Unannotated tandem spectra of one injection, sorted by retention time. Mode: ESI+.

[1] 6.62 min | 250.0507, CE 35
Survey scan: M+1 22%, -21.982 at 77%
large (33-100%) at m/z 160.9669 215.0909 250.0510.
medium (8-33%) at m/z 62.9823.
small (0-8%) at m/z 77.0921 87.0504 159.0965.

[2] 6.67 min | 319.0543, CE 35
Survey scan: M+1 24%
large (33-100%) at m/z 234.0770.
medium (8-33%) at m/z 144.9931 218.8349.
small (0-8%) at m/z 60.0739 72.9540 81.0705 84.0031 112.0734 128.9535 252.0660.

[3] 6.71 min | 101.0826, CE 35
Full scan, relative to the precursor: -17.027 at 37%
large (33-100%) at m/z 101.0827.
small (0-8%) at m/z 59.0611.

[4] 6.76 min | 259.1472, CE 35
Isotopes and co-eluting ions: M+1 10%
large (33-100%) at m/z 57.0706 140.9589 175.1114 186.9076 189.1277 199.1483 217.1584 219.0754 219.0881 231.1747.

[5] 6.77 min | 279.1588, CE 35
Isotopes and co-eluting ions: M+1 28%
large (33-100%) at m/z 149.0233.
medium (8-33%) at m/z 57.0707 70.0658 99.1206 123.0905 176.9614 232.9631 255.9789.
small (0-8%) at m/z 80.0421 106.0597.

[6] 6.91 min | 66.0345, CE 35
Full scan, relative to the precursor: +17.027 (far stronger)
large (33-100%) at m/z 66.0345.
small (0-8%) at m/z 61.5324.

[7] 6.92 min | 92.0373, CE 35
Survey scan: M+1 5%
large (33-100%) at m/z 52.0190.
medium (8-33%) at m/z 65.0266 92.0374.
small (0-8%) at m/z 60.9457 66.0219.

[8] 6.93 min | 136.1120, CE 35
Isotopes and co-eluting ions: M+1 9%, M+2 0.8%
large (33-100%) at m/z 136.1121.
small (0-8%) at m/z 121.0887.

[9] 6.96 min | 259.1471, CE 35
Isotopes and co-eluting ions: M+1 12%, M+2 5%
large (33-100%) at m/z 216.7519 217.1583.
medium (8-33%) at m/z 57.0707 76.0702 147.0792 149.0956 160.9012 161.1323 173.1320 213.1627.

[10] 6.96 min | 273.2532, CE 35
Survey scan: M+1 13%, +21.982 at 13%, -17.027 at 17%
large (33-100%) at m/z 62.9823 74.9872 75.9769 88.9558 89.9574 128.9534 132.8604 161.1159 162.8362 228.1956.

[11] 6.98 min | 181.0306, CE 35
large (33-100%) at m/z 137.0458.
medium (8-33%) at m/z 135.9918.
small (0-8%) at m/z 95.0495 99.9708 117.9813 136.0006 136.0756 154.0023 159.0079 167.0814.

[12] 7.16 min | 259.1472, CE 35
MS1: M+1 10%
large (33-100%) at m/z 93.9279 133.1010 137.1462 146.8895 161.0963 161.1110 189.1634 212.9762 217.1585 231.1736.

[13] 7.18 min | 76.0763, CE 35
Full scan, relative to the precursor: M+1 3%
large (33-100%) at m/z 58.0659 59.0737 76.0763.

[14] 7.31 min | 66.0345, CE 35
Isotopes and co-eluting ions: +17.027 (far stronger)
large (33-100%) at m/z 66.0345.
small (0-8%) at m/z 50.8159 59.7438 63.8713.

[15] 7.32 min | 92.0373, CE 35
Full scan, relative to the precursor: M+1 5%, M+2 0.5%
large (33-100%) at m/z 52.0190.
medium (8-33%) at m/z 65.0266 66.0219 92.0374.
small (0-8%) at m/z 55.0200.

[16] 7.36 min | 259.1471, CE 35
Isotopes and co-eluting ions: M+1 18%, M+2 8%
large (33-100%) at m/z 57.0706 69.9347 74.1085 97.0796 128.0454 130.0861 175.1840 183.1519 217.1585.

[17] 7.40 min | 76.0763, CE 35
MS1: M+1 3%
large (33-100%) at m/z 58.0659 59.0737 76.0763.

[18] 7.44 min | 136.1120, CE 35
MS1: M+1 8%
large (33-100%) at m/z 136.1120.
small (0-8%) at m/z 121.0888.

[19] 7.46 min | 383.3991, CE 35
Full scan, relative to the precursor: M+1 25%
large (33-100%) at m/z 128.9536 193.1337 219.2430 219.2559 313.1759.
medium (8-33%) at m/z 56.9850 63.9462 77.9960 245.0861 247.0382.

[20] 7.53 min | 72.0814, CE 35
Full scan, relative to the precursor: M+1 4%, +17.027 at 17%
large (33-100%) at m/z 72.0814.
medium (8-33%) at m/z 55.0550.
small (0-8%) at m/z 56.0503 57.0581.

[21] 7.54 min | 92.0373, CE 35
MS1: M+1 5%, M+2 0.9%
large (33-100%) at m/z 52.0190.
medium (8-33%) at m/z 65.0267 66.0220 92.0374.
small (0-8%) at m/z 78.9737.

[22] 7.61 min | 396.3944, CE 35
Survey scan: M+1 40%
large (33-100%) at m/z 59.0611 74.0117 102.8796 128.9536 144.9268 196.1695 351.9715.

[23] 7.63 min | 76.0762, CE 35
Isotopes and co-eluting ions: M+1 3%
large (33-100%) at m/z 58.0659 59.0737 76.0763.

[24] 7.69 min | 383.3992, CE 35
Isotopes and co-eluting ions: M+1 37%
large (33-100%) at m/z 128.9536 193.1336 219.8092 234.0772.
medium (8-33%) at m/z 99.9249 145.0861 219.0437 233.8078 235.0802 313.1753.

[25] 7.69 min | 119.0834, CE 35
large (33-100%) at m/z 58.0659 59.0693 59.0737 60.0771.

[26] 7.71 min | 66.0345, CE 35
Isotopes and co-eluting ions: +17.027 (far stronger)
large (33-100%) at m/z 66.0346.
small (0-8%) at m/z 59.4065 63.9468.

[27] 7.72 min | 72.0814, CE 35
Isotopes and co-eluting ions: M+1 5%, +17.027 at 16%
large (33-100%) at m/z 72.0814.
medium (8-33%) at m/z 55.0550.
small (0-8%) at m/z 53.0393 56.0503 57.0581.

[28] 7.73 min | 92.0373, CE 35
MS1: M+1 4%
large (33-100%) at m/z 52.0189.
medium (8-33%) at m/z 65.0267 92.0374.

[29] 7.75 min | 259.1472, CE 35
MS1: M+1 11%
large (33-100%) at m/z 109.1246 133.1012 174.0138 175.1115 189.1638 217.1586 231.1734.
medium (8-33%) at m/z 78.8771 94.9907 99.0908.

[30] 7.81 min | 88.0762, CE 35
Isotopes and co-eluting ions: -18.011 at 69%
large (33-100%) at m/z 70.0658 88.0762.
medium (8-33%) at m/z 71.0499 71.0692.
small (0-8%) at m/z 53.0393.

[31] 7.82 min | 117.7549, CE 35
large (33-100%) at m/z 58.0659 59.0737.

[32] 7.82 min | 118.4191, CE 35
large (33-100%) at m/z 58.0659 59.0737.

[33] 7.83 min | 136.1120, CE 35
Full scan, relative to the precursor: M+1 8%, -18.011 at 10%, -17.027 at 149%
large (33-100%) at m/z 136.1121.
small (0-8%) at m/z 121.0889.

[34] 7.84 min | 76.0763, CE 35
large (33-100%) at m/z 58.0659 59.0737 76.0763.

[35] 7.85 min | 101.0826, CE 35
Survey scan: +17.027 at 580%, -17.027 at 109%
large (33-100%) at m/z 101.0827.
small (0-8%) at m/z 59.0611 74.0972 77.0091 84.0814 84.9846.

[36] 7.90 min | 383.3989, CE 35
large (33-100%) at m/z 128.9539 193.1334 219.0826 313.1761.
medium (8-33%) at m/z 168.9597 213.1963 235.0803 276.2262 301.9785 338.7393.

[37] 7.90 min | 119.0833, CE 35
large (33-100%) at m/z 58.0659 59.0693 59.0737 60.0771.

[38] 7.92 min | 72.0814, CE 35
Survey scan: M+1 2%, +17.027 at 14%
large (33-100%) at m/z 72.0814.
medium (8-33%) at m/z 55.0550.
small (0-8%) at m/z 56.0503 57.0581.

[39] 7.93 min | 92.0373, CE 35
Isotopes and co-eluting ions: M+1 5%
large (33-100%) at m/z 52.0190.
medium (8-33%) at m/z 65.0266 74.0607 92.0371.
small (0-8%) at m/z 61.9243.

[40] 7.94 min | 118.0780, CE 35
large (33-100%) at m/z 58.0659 59.0737.

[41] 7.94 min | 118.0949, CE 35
large (33-100%) at m/z 58.0659 59.0737.

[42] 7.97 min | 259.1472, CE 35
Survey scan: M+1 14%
large (33-100%) at m/z 114.1052 118.9027 145.9794 171.1167 174.0137 189.1641 199.1488 217.1591 226.8341 231.1740.

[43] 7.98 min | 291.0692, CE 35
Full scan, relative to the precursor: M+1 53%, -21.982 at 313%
large (33-100%) at m/z 159.0277.
medium (8-33%) at m/z 268.0524 291.0693.
small (0-8%) at m/z 128.9538 144.9276 174.0391 175.0350 175.0423 224.0255 242.0367.

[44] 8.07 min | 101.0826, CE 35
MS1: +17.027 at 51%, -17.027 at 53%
large (33-100%) at m/z 101.0827.
small (0-8%) at m/z 59.0612 74.0971 97.0405.

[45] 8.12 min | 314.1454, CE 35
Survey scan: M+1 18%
large (33-100%) at m/z 137.0458 215.1677.
medium (8-33%) at m/z 91.0550 128.9536 202.9216 212.0325 215.1807 270.0226 301.9906.
small (0-8%) at m/z 92.0582.

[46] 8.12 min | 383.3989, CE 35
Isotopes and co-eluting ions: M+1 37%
large (33-100%) at m/z 193.1339 313.1760.
medium (8-33%) at m/z 81.0497 128.9536 303.0192.

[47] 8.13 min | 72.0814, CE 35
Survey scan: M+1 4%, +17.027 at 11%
large (33-100%) at m/z 72.0815.
medium (8-33%) at m/z 55.0550.
small (0-8%) at m/z 57.0581.

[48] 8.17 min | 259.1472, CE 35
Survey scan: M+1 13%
large (33-100%) at m/z 57.0707 60.0814 133.1014 156.1085 173.1323 175.8756 212.9760 217.1590 231.1742 235.9920.

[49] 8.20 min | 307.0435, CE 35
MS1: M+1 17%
large (33-100%) at m/z 307.0427.
medium (8-33%) at m/z 64.0063 175.0017 241.1628 300.3358.

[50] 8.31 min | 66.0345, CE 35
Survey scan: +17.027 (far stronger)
large (33-100%) at m/z 66.0345.
small (0-8%) at m/z 50.5788.

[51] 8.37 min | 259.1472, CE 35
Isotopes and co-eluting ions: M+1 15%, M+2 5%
large (33-100%) at m/z 72.9689 82.8793 119.0854 131.1000 173.1322 179.9150 212.8918 213.1639 217.1585 231.1746.

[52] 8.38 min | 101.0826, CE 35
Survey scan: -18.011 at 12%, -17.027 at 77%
large (33-100%) at m/z 101.0827.
small (0-8%) at m/z 59.0611 63.9215 72.0816 74.0971 79.0359 84.0813.

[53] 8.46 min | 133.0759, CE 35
large (33-100%) at m/z 125.0471 133.0759.
medium (8-33%) at m/z 61.0114 87.0268 93.0577 121.0628.
small (0-8%) at m/z 72.0817.

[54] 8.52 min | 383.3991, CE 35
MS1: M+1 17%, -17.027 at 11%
large (33-100%) at m/z 193.1338 218.0334.
medium (8-33%) at m/z 59.0610 161.8284 217.9454 226.0802 229.7997 247.8671 313.1748 379.3262.

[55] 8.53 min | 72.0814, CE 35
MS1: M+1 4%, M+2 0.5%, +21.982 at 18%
large (33-100%) at m/z 72.0814.
medium (8-33%) at m/z 55.0550.
small (0-8%) at m/z 57.0581.

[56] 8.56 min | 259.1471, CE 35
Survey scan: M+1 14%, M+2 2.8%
large (33-100%) at m/z 161.0959 203.9133 212.8919 217.1587 230.9024 231.1740.
medium (8-33%) at m/z 64.9927 68.0139 112.9390 213.7476.

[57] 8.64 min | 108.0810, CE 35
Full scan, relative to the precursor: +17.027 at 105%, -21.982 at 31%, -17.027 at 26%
large (33-100%) at m/z 108.0811.
small (0-8%) at m/z 63.9390.

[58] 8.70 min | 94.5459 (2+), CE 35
large (33-100%) at m/z 71.0297.
medium (8-33%) at m/z 71.5299 72.0285 80.0349 82.5376 83.0378.
small (0-8%) at m/z 80.5354 81.0338 83.5364 91.5428.

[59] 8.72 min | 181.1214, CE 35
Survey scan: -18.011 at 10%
large (33-100%) at m/z 163.0978.
medium (8-33%) at m/z 89.0553 134.1126 134.9989 136.0636 153.0094 158.0150 176.0253 181.1216.
small (0-8%) at m/z 134.0998.

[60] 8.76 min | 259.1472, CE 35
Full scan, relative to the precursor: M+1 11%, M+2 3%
large (33-100%) at m/z 174.9857 194.9905 212.8923 217.1591 217.8154 217.8285 230.9028 236.0169 253.9188 254.0283.

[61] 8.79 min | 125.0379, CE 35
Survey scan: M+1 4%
large (33-100%) at m/z 102.0222 120.0326.
medium (8-33%) at m/z 100.0247 125.0380.
small (0-8%) at m/z 84.0118 84.0812 97.0762 101.0253 108.0810 118.0349.

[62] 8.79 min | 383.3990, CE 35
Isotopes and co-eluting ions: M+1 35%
large (33-100%) at m/z 193.1334 300.8486 313.1754.
medium (8-33%) at m/z 66.0890 78.9713 116.0274 261.2433 302.9010.

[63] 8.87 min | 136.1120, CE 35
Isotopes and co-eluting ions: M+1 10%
large (33-100%) at m/z 136.1121.
small (0-8%) at m/z 121.0888.

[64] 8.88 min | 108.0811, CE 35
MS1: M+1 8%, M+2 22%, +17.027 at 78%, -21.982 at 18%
large (33-100%) at m/z 108.0811.
small (0-8%) at m/z 58.7950 63.8329 72.4051 78.7701 83.7861 94.5804 95.6418 100.5921 104.7141.

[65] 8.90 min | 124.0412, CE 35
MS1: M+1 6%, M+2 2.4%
large (33-100%) at m/z 101.0254 119.0357.
medium (8-33%) at m/z 100.0248 118.0352 124.0405.
small (0-8%) at m/z 77.0919 82.9286 83.0152 83.0176 83.0609.

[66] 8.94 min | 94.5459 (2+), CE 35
large (33-100%) at m/z 71.0298.
medium (8-33%) at m/z 71.5300 72.0285 80.0350 82.5377 83.0380.
small (0-8%) at m/z 62.0245 80.5354 81.0338 83.5365.

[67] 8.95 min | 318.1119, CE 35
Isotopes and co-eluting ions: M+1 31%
large (33-100%) at m/z 248.0435 290.0905 295.0957 313.1064.
medium (8-33%) at m/z 254.0335 270.0652 272.0438 272.0803 300.1440 318.1125.

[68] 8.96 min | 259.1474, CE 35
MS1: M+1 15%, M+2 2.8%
large (33-100%) at m/z 212.8916 217.1588 217.8229 230.9023.
medium (8-33%) at m/z 194.9906 198.0011 204.0831 213.0011 213.1640 231.1744.

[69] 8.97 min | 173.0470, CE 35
large (33-100%) at m/z 70.0658 125.1077 156.1022.
medium (8-33%) at m/z 116.0709 127.0869.

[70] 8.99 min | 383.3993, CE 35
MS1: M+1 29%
large (33-100%) at m/z 193.1338.
medium (8-33%) at m/z 57.0708 61.9345 106.9645 111.1204 204.0805 284.8979 298.2150 339.2089.

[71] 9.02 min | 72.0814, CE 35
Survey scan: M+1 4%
large (33-100%) at m/z 72.0815.
medium (8-33%) at m/z 55.0550.
small (0-8%) at m/z 53.0394 56.0503 57.0581.

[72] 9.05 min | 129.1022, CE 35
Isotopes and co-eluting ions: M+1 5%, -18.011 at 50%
large (33-100%) at m/z 112.0998 129.1023.

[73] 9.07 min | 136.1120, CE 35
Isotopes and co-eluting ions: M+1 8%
large (33-100%) at m/z 136.1120.
small (0-8%) at m/z 121.0888.

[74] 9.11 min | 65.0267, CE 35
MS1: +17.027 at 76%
large (33-100%) at m/z 53.3521 57.3948 58.0273 59.7194 60.0320 60.9852 61.7558 65.0268.

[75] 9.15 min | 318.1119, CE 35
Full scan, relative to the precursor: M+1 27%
large (33-100%) at m/z 248.0433 290.0903 295.0957 313.1066.
medium (8-33%) at m/z 220.8726 230.0329 254.0330 270.0646 272.0433 272.0797.

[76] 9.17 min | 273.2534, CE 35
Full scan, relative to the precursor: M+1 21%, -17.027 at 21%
large (33-100%) at m/z 218.1435.
medium (8-33%) at m/z 70.0208 204.0431 225.2435 226.7816 228.1962.

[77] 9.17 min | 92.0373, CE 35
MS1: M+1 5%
large (33-100%) at m/z 52.0189.
medium (8-33%) at m/z 65.0266 92.0371.
small (0-8%) at m/z 79.0816.

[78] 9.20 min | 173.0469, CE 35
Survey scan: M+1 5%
large (33-100%) at m/z 70.0657 92.9337 96.0751 100.0249 118.0353 125.1075 127.1139 149.1822 156.1019.
medium (8-33%) at m/z 58.9560.

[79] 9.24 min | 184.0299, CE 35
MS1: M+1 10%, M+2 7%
large (33-100%) at m/z 119.9878 137.9982.
medium (8-33%) at m/z 143.0035 161.0142.
small (0-8%) at m/z 60.9512 101.9773 109.0762 125.0711 140.1179 184.0299.

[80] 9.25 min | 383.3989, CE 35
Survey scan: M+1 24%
large (33-100%) at m/z 193.1336 226.8769.
medium (8-33%) at m/z 54.8970 63.9173 63.9195 63.9276 126.8320 205.0498 213.9958 337.3118.

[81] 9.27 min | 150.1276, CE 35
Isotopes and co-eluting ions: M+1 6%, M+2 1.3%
large (33-100%) at m/z 150.1277.
small (0-8%) at m/z 135.1042.

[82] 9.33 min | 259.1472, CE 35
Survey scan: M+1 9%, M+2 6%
large (33-100%) at m/z 70.0658 174.9850 194.9906 212.9528 213.0009 217.8177 235.9767 236.0166 253.9866 254.0273.

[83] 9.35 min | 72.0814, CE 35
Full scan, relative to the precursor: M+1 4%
large (33-100%) at m/z 72.0814.
medium (8-33%) at m/z 55.0550.
small (0-8%) at m/z 57.0581.

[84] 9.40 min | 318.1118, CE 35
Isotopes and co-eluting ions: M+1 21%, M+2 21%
large (33-100%) at m/z 248.0437 290.0907 295.0958 313.1063.
medium (8-33%) at m/z 221.9764 254.0332 270.0638 272.0796 288.0749 318.1120.

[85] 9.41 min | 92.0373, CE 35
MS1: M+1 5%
large (33-100%) at m/z 52.0189.
medium (8-33%) at m/z 65.0266 66.0219.
small (0-8%) at m/z 52.8279 53.8516 61.4289 72.3149 88.8124.

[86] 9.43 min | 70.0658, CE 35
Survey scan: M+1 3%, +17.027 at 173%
large (33-100%) at m/z 70.0658.
small (0-8%) at m/z 68.0502.

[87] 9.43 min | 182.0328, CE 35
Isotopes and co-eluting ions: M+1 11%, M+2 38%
large (33-100%) at m/z 117.9907 136.0010.
medium (8-33%) at m/z 141.0063 159.0169.
small (0-8%) at m/z 58.9541 99.9711 99.9802 123.0443 136.0757 182.0326.

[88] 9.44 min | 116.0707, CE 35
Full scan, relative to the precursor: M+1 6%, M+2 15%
large (33-100%) at m/z 70.0658 116.0708.

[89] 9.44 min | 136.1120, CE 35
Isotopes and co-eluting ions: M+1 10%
large (33-100%) at m/z 136.1121.
small (0-8%) at m/z 121.0888.

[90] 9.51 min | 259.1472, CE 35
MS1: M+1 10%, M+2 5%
large (33-100%) at m/z 70.0658 216.0560 235.9766 253.9869 254.0271.
medium (8-33%) at m/z 174.9850 194.9899 213.0006 231.1736 236.0151.

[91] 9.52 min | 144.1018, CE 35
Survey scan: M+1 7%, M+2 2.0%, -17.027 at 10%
large (33-100%) at m/z 144.1019.
small (0-8%) at m/z 58.0659.

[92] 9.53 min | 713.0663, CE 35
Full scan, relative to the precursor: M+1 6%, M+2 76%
large (33-100%) at m/z 88.0641 177.0435 179.0405 283.0497 285.0466 287.0435 338.0498 340.0474.
medium (8-33%) at m/z 181.0374 336.0529.

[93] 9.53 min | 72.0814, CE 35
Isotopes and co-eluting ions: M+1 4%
large (33-100%) at m/z 72.0815.
medium (8-33%) at m/z 55.0550.
small (0-8%) at m/z 53.0393 57.0581.

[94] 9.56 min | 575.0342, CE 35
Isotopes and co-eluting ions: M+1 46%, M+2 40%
large (33-100%) at m/z 54.0725 90.0522 101.0067 130.8770 190.1862 274.0003 365.8547 380.3009 445.9211 457.7959.

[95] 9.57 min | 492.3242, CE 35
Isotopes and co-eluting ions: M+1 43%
large (33-100%) at m/z 251.0465 307.1086 363.1710 419.2347.
medium (8-33%) at m/z 114.9330 271.8748 340.8960 403.7448 407.0193 424.3527.

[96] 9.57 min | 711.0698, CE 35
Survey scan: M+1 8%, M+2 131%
large (33-100%) at m/z 88.0641 177.0434 179.0405 283.0497 285.0465 336.0525 338.0498 340.0468.
medium (8-33%) at m/z 71.0377 287.0435.

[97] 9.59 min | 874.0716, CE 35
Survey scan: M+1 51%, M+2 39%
large (33-100%) at m/z 108.9327 179.0407 224.8689 285.0471 338.0515 340.0475 369.2430 436.2468 447.1315 570.8077.

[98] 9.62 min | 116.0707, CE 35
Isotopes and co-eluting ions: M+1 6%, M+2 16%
large (33-100%) at m/z 70.0658 116.0708.

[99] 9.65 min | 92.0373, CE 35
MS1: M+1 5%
large (33-100%) at m/z 52.0190.
medium (8-33%) at m/z 57.0280 65.0266 92.0373.

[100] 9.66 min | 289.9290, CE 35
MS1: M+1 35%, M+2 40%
large (33-100%) at m/z 230.9370 242.2478.
medium (8-33%) at m/z 78.8852 88.0762 98.0405 167.0482 171.1258 192.9521 226.8551 226.8708.

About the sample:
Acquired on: Q Exactive
Preparation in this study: Particulate cells on PVDF filters extracted by mechanical and chemical disruption; ZIC-pHILIC column, polarity switching, Q Exactive HF-X Orbitrap, DDA, 60,000 resolution, m/z 60-900.
Run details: time: 24 hours; latitude and longitude as deposited: 48.15 N, 123.01 W; setting: Puget Sound seawater, 8 m depth, summer; method: HILIC positive mode DDA; treatment: 13C7,15N-labelled homarine; material: marine particulate matter on filter; dose: 90 nM
Project: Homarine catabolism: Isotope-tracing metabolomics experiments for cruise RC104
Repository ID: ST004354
